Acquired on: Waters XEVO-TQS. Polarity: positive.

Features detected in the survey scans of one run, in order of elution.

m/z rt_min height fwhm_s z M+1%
191.387 15.19 3.7e6 57 - -
350.760 15.19 3.4e6 28 - -
457.009 15.24 8.7e6 28 - -
456.881 15.24 8.7e6 16 - -
166.553 15.24 8.6e6 259 - -
149.272 15.24 8.6e6 38 - -
456.817 15.24 8.5e6 19 - -
457.265 15.24 8.4e6 25 - -
290.019 15.24 8.0e6 22 - -
456.753 15.24 7.3e6 22 - -
314.981 15.24 7.0e6 55 - -
289.891 15.24 6.9e6 28 - -
315.109 15.24 6.7e6 25 - -
430.254 15.24 6.7e6 13 - -
166.489 15.24 6.3e6 70 - -
385.707 15.24 6.1e6 35 - -
250.848 15.24 5.8e6 93 - -
314.789 15.24 5.6e6 25 - -
337.063 15.24 5.3e6 35 - -
119.958 15.24 5.3e6 76 - -
330.790 15.24 4.8e6 45 - -
336.871 15.24 4.6e6 28 - -
337.255 15.24 4.5e6 25 - -
331.047 15.24 4.5e6 32 - -
316.133 15.24 4.4e6 25 - -
301.860 15.24 4.3e6 25 - -
264.865 15.30 8.7e6 22 - -
264.929 15.30 8.4e6 19 - -
247.008 15.30 8.4e6 19 - -
265.249 15.30 8.1e6 25 - -
386.091 15.30 7.1e6 38 - -
117.589 15.30 6.7e6 106 - -
487.795 15.30 6.4e6 22 - -
336.935 15.30 6.3e6 28 - -
337.127 15.30 6.2e6 25 - -
314.853 15.30 6.0e6 41 - -
386.219 15.30 5.8e6 28 - -
401.964 15.30 5.8e6 22 - -
329.958 15.30 5.7e6 35 - -
330.022 15.30 5.7e6 16 - -
120.022 15.30 5.4e6 130 - -
385.579 15.30 5.2e6 28 - -
303.076 15.30 5.2e6 32 - -
336.807 15.30 5.2e6 19 - -
303.012 15.30 5.1e6 32 - -
277.922 15.30 5.1e6 16 - -
314.917 15.30 5.0e6 38 - -
302.884 15.30 5.0e6 32 - -
336.743 15.30 4.9e6 51 - -
330.086 15.30 4.9e6 32 - -
279.138 15.30 4.9e6 25 - -
385.643 15.30 4.9e6 38 - -
329.830 15.30 4.8e6 52 - -
337.191 15.30 4.8e6 28 - -
407.789 15.30 4.7e6 35 - -
336.679 15.30 4.7e6 32 - -
351.016 15.30 4.6e6 41 - -
314.725 15.30 4.6e6 25 - -
408.173 15.30 4.5e6 25 - -
314.597 15.30 4.5e6 28 - -
329.766 15.30 4.4e6 52 - -
289.251 15.30 4.4e6 28 - -
302.116 15.30 4.3e6 38 - -
343.784 15.30 4.3e6 25 - -
278.882 15.30 4.2e6 35 - -
223.838 15.30 4.2e6 22 - -
407.725 15.30 4.2e6 47 - -
408.045 15.30 4.1e6 35 - -
350.696 15.30 4.0e6 35 - -
422.190 15.35 7.6e6 131 - -
287.075 15.35 7.5e6 22 - -
385.771 15.35 7.2e6 35 - -
286.819 15.35 7.1e6 22 - -
375.018 15.35 7.0e6 68 - -
288.099 15.35 6.8e6 28 - -
287.907 15.35 6.5e6 35 - -
330.150 15.35 6.4e6 35 - -
288.163 15.35 6.4e6 25 - -
374.826 15.35 6.4e6 68 - -
286.947 15.35 6.4e6 58 - -
374.698 15.35 6.2e6 71 - -
287.011 15.35 6.2e6 25 - -
275.170 15.35 6.1e6 32 - -
385.963 15.35 6.0e6 55 - -
422.318 15.35 6.0e6 128 - -
385.835 15.35 6.0e6 44 - -
286.755 15.35 5.9e6 25 - -
288.995 15.35 5.5e6 44 - -
288.739 15.35 5.5e6 32 - -
287.139 15.35 5.5e6 35 - -
167.321 15.35 5.3e6 63 - -
286.883 15.35 5.3e6 35 - -
336.999 15.35 5.2e6 25 - -
289.123 15.35 5.2e6 32 - -
288.931 15.35 5.2e6 51 - -
315.173 15.35 5.0e6 25 - -
288.867 15.35 5.0e6 32 - -
288.803 15.35 4.7e6 35 - -
386.283 15.35 4.6e6 32 - -
315.045 15.35 4.6e6 25 - -
287.587 15.35 4.6e6 35 - -
350.888 15.35 4.6e6 19 - -
119.830 15.35 4.5e6 104 - -
315.237 15.35 4.4e6 32 - -
289.059 15.35 4.4e6 47 - -
302.052 15.35 4.4e6 28 - -
302.756 15.35 4.3e6 35 - -
350.824 15.35 4.2e6 35 - -
407.917 15.35 4.0e6 58 - -
314.661 15.35 4.0e6 19 - -
289.187 15.35 4.0e6 38 - -
402.156 15.35 4.0e6 38 - -
407.853 15.35 4.0e6 47 - -
336.615 15.35 3.5e6 28 - -
345.064 15.35 3.5e6 22 - -
146.968 15.35 3.4e6 22 - -
261.089 15.35 3.3e6 240 - -
287.843 15.40 8.5e6 22 - -
421.934 15.40 8.4e6 134 - -
287.971 15.40 7.4e6 22 - -
287.779 15.40 6.8e6 25 - -
374.954 15.40 6.3e6 55 - -
288.227 15.40 6.2e6 28 - -
286.051 15.40 6.2e6 16 - -
386.155 15.40 6.1e6 35 - -
285.987 15.40 6.0e6 13 - -
288.035 15.40 5.9e6 25 - -
286.179 15.40 5.2e6 13 - -
275.234 15.40 4.7e6 32 - -
287.203 15.40 4.7e6 19 - -
330.982 15.40 4.7e6 38 - -
286.627 15.40 4.5e6 13 - -
274.530 15.40 4.4e6 38 - -
275.298 15.40 3.9e6 22 - -
250.656 15.40 3.6e6 19 - -
421.870 15.45 8.6e6 128 - -
421.806 15.45 8.4e6 118 - -
421.614 15.45 8.3e6 115 - -
421.742 15.45 8.1e6 134 - -
337.895 15.45 7.8e6 30 - -
350.952 15.45 4.7e6 25 - -
338.215 15.51 7.9e6 13 - -
337.831 15.51 7.2e6 19 - -
338.407 15.51 6.6e6 23 - -
374.634 15.51 5.2e6 36 - -
373.674 15.56 8.2e6 22 - -
374.570 15.56 8.0e6 36 - -
374.890 15.56 7.9e6 38 - -
375.146 15.56 7.4e6 38 - -
375.082 15.56 6.9e6 49 - -
374.762 15.56 6.3e6 45 - -
375.274 15.56 5.4e6 49 - -
347.048 15.61 8.7e6 13 - -
212.125 15.61 8.4e6 13 - -
326.374 15.61 8.4e6 20 - -
347.176 15.61 8.4e6 26 - -
90.899 15.61 8.3e6 20 - -
349.288 15.61 8.1e6 20 - -
211.997 15.61 8.1e6 23 - -
335.143 15.61 7.9e6 13 - -
91.155 15.61 7.7e6 20 - -
346.984 15.61 7.7e6 17 - -
326.438 15.61 7.6e6 30 - -
346.600 15.61 7.6e6 13 - -
346.856 15.61 7.5e6 20 - -
212.317 15.61 7.4e6 23 - -
335.015 15.61 7.2e6 20 - -
90.707 15.61 7.2e6 33 - -
335.079 15.61 7.1e6 17 - -
240.543 15.61 7.0e6 17 - -
346.792 15.61 6.9e6 30 - -
325.862 15.61 6.8e6 23 - -
346.920 15.61 6.7e6 20 - -
325.798 15.61 6.7e6 17 - -
346.728 15.61 6.6e6 13 - -
212.061 15.61 6.4e6 13 - -
334.887 15.61 6.4e6 30 - -
91.027 15.61 6.4e6 23 - -
347.624 15.61 6.0e6 13 - -
375.210 15.61 5.9e6 64 - -
347.240 15.61 5.6e6 17 - -
90.643 15.61 4.2e6 23 - -
331.110 15.61 3.7e6 35 - -
402.028 15.61 3.4e6 16 - -
335.207 15.66 8.2e6 20 - -
362.601 15.66 8.1e6 17 - -
325.990 15.66 7.8e6 17 - -
326.502 15.66 7.8e6 20 - -
90.835 15.66 7.8e6 20 - -
325.926 15.66 7.6e6 20 - -
334.759 15.66 7.5e6 20 - -
91.091 15.66 7.2e6 17 - -
349.032 15.66 7.1e6 16 - -
335.399 15.66 7.0e6 13 - -
334.951 15.66 6.5e6 23 - -
335.271 15.66 6.3e6 17 - -
212.253 15.66 6.1e6 13 - -
90.963 15.66 5.9e6 26 - -
317.797 15.66 5.4e6 20 - -
239.647 15.66 5.3e6 20 - -
